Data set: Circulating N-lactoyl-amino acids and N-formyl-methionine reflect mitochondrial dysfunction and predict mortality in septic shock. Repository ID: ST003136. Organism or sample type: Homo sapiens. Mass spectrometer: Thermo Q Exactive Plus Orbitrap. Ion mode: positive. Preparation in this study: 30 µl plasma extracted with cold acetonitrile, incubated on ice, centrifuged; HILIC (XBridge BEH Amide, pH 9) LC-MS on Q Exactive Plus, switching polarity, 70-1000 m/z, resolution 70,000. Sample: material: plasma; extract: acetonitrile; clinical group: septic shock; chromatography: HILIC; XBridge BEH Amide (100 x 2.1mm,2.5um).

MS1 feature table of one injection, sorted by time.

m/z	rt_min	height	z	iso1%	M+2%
353.027	4.08	1.9e5	-	-	-
206.095	4.08	1.9e5	-	-	-
607.312	4.08	1.6e5	-	-	-
237.087	4.08	1.5e5	-	-	-
591.211	4.08	1.5e5	-	-	-
117.057	4.08	1.4e5	-	-	-
118.065	4.10	1.8e6	1	9	8
261.090	4.10	1.8e6	-	-	-
196.060	4.10	1.1e6	-	-	-
98.060	4.10	1.0e6	-	-	-
121.028	4.10	9.0e5	-	-	-
138.055	4.10	7.9e5	-	-	-
956.956	4.10	7.5e5	-	-	-
606.175	4.10	5.7e5	-	-	-
202.107	4.10	5.6e5	-	-	-
158.081	4.10	5.5e5	-	-	-
267.123	4.10	5.1e5	-	-	-
200.985	4.10	4.9e5	-	-	-
246.043	4.10	4.8e5	-	-	-
164.038	4.10	4.4e5	-	-	-
470.217	4.10	4.2e5	1	31	-
453.152	4.10	3.8e5	-	-	-
319.143	4.10	3.4e5	-	-	-
510.160	4.10	3.3e5	-	-	-
463.078	4.10	3.1e5	-	-	-
297.999	4.10	2.6e5	-	-	-
121.078	4.10	2.6e5	-	-	-
465.180	4.10	2.1e5	-	-	-
257.113	4.10	2.1e5	-	-	-
122.027	4.10	2.0e5	-	-	-
283.073	4.10	1.7e5	-	-	-
180.102	4.10	1.6e5	-	-	-
273.144	4.10	1.6e5	-	-	-
319.981	4.10	1.6e5	-	-	-
791.876	4.10	1.4e5	-	-	-
186.032	4.10	1.2e5	-	-	-
107.049	4.12	1.7e6	1	8	-
149.060	4.12	1.6e6	1	8	-
411.122	4.12	1.4e6	-	-	-
131.049	4.12	1.4e6	-	-	-
273.127	4.12	1.1e6	1	10	29
890.016	4.12	1.0e6	1	34	38
115.075	4.12	1.0e6	-	-	-
358.089	4.12	9.1e5	-	-	-
241.064	4.12	8.9e5	-	-	-
362.123	4.12	8.1e5	-	-	-
176.128	4.12	8.1e5	1	13	-
167.084	4.12	7.9e5	-	-	-
176.092	4.12	7.3e5	-	-	-
364.196	4.12	5.9e5	-	-	-
877.024	4.12	5.3e5	-	-	-
136.076	4.12	5.2e5	-	-	-
190.086	4.12	4.7e5	-	-	-
222.079	4.12	4.2e5	-	-	-
345.213	4.12	3.8e5	-	-	-
233.077	4.12	3.6e5	-	-	-
207.113	4.12	3.6e5	-	-	-
198.062	4.12	3.6e5	-	-	-
859.989	4.12	3.1e5	-	-	-
303.170	4.12	2.9e5	-	-	-
912.930	4.12	2.8e5	-	-	-
426.285	4.12	2.8e5	-	-	-
77.038	4.12	2.6e5	-	-	-
386.238	4.12	2.5e5	-	-	-
173.165	4.12	2.4e5	-	-	-
189.091	4.12	2.4e5	-	-	-
307.165	4.12	2.2e5	-	-	-
371.124	4.12	2.1e5	-	-	-
186.091	4.12	2.0e5	-	-	-
879.019	4.12	1.7e5	-	-	-
504.211	4.12	1.4e5	-	-	-
130.050	4.14	1.9e6	-	-	-
344.134	4.14	1.1e6	-	-	-
489.198	4.14	1.1e6	-	-	-
485.203	4.14	1.0e6	-	-	-
457.118	4.14	7.5e5	1	21	-
290.134	4.14	7.3e5	-	-	-
94.065	4.14	5.8e5	-	-	-
894.011	4.14	5.6e5	-	-	-
160.097	4.14	4.6e5	-	-	-
264.087	4.14	4.5e5	-	-	-
84.044	4.14	4.4e5	-	-	-
183.076	4.14	4.3e5	-	-	-
200.128	4.14	4.1e5	-	-	-
85.028	4.14	4.1e5	-	-	-
129.066	4.14	4.0e5	-	-	-
452.239	4.14	3.9e5	-	-	-
646.416	4.14	3.1e5	-	-	-
124.039	4.14	3.1e5	-	-	-
232.064	4.14	3.0e5	-	-	-
194.118	4.14	2.7e5	-	-	-
896.008	4.14	2.7e5	-	-	-
206.045	4.14	2.6e5	-	-	-
342.212	4.14	2.3e5	-	-	-
234.167	4.14	2.2e5	-	-	-
189.033	4.14	2.1e5	-	-	-
140.107	4.14	2.0e5	-	-	-
231.074	4.14	1.9e5	-	-	-
152.107	4.14	1.8e5	-	-	-
163.086	4.14	1.6e5	-	-	-
229.101	4.14	1.4e5	-	-	-
210.050	4.14	1.3e5	-	-	-
313.085	4.16	1.5e6	-	-	-
583.201	4.16	1.2e6	1	35	-
319.069	4.16	1.1e6	-	-	-
330.166	4.16	8.6e5	-	-	-
393.042	4.16	6.3e5	-	-	-
296.149	4.16	6.0e5	-	-	-
707.907	4.16	4.7e5	1	22	30
534.312	4.16	4.4e5	-	-	-
989.073	4.16	3.9e5	-	-	-
764.877	4.16	3.3e5	-	-	-
117.048	4.16	3.1e5	-	-	-
354.177	4.16	2.7e5	-	-	-
522.118	4.16	2.3e5	-	-	-
449.199	4.16	2.2e5	-	-	-
188.034	4.16	1.6e5	-	-	-
214.107	4.16	1.5e5	-	-	-
513.299	4.16	1.2e5	-	-	-
368.137	4.16	1.2e5	-	-	-
568.265	4.16	1.2e5	-	-	-
286.144	4.18	1.8e6	1	20	-
154.061	4.18	1.3e6	-	-	-
490.286	4.18	5.9e5	-	-	-
256.118	4.18	4.5e5	-	-	-
487.337	4.18	2.1e5	-	-	-
472.326	4.18	1.8e5	-	-	-
613.299	4.18	1.5e5	-	-	-
217.118	4.18	1.2e5	-	-	-
154.050	4.20	1.9e6	-	-	-
168.065	4.20	1.3e6	-	-	-
318.133	4.20	8.9e5	1	18	-
446.259	4.20	8.6e5	-	-	-
173.092	4.20	7.5e5	-	-	-
326.146	4.20	6.8e5	-	-	-
219.098	4.20	6.7e5	-	-	-
319.172	4.20	6.6e5	-	-	-
399.115	4.20	6.0e5	-	-	-
268.090	4.20	5.5e5	-	-	-
632.364	4.20	3.9e5	-	-	-
326.136	4.20	3.2e5	-	-	-
590.307	4.20	3.2e5	-	-	-
198.112	4.20	2.8e5	-	-	-
746.901	4.20	2.7e5	-	-	-
223.021	4.20	1.9e5	-	-	-
323.160	4.20	1.9e5	-	-	-
213.087	4.20	1.6e5	-	-	-
85.076	4.20	1.6e5	-	-	-
309.142	4.22	9.3e5	-	-	-
402.233	4.22	8.1e5	-	-	-
286.122	4.22	4.6e5	-	-	-
153.066	4.22	3.4e5	-	-	-
247.106	4.22	3.0e5	-	-	-
242.046	4.22	1.3e5	-	-	-
74.071	4.24	2.1e6	1	8	-
115.087	4.24	1.2e6	-	-	-
220.064	4.24	7.8e5	-	-	-
356.072	4.24	5.2e5	-	-	-
161.092	4.24	5.2e5	-	-	-
405.148	4.24	5.1e5	-	-	-
850.922	4.24	4.3e5	-	-	-
412.208	4.24	4.0e5	-	-	-
985.947	4.24	3.7e5	-	-	-
101.104	4.24	3.5e5	-	-	-
526.195	4.24	2.7e5	-	-	-
87.093	4.24	2.0e5	-	-	-
315.112	4.24	1.7e5	-	-	-
219.123	4.24	1.5e5	-	-	-
146.118	4.24	1.5e5	-	-	-
765.335	4.24	1.5e5	-	-	-
242.132	4.24	1.3e5	-	-	-
72.081	4.24	1.3e5	-	-	-
218.139	4.26	8.5e5	-	-	-
358.207	4.26	8.0e5	-	-	-
173.128	4.26	5.2e5	-	-	-
404.101	4.26	5.1e5	-	-	-
364.196	4.26	5.1e5	-	-	-
667.277	4.26	4.6e5	-	-	-
100.992	4.26	4.6e5	-	-	-
386.192	4.26	4.3e5	-	-	-
437.104	4.26	3.0e5	-	-	-
630.348	4.26	2.3e5	-	-	-
456.244	4.26	1.8e5	-	-	-
242.051	4.26	1.7e5	-	-	-
196.097	4.26	1.6e5	-	-	-
237.087	4.26	1.4e5	-	-	-
86.426	4.28	1.7e6	-	-	-
314.181	4.28	6.4e5	-	-	-
184.064	4.28	3.6e5	-	-	-
297.154	4.28	2.5e5	-	-	-
141.102	4.28	1.9e5	-	-	-
420.096	4.28	1.6e5	-	-	-
799.843	4.30	1.8e6	1	21	-
313.931	4.30	8.3e5	-	-	-
558.882	4.30	7.8e5	-	-	-
818.888	4.30	5.2e5	-	-	-
88.542	4.30	5.0e5	-	-	-
132.066	4.30	4.9e5	-	-	-
386.983	4.30	4.1e5	-	-	-
686.795	4.30	3.6e5	-	-	-
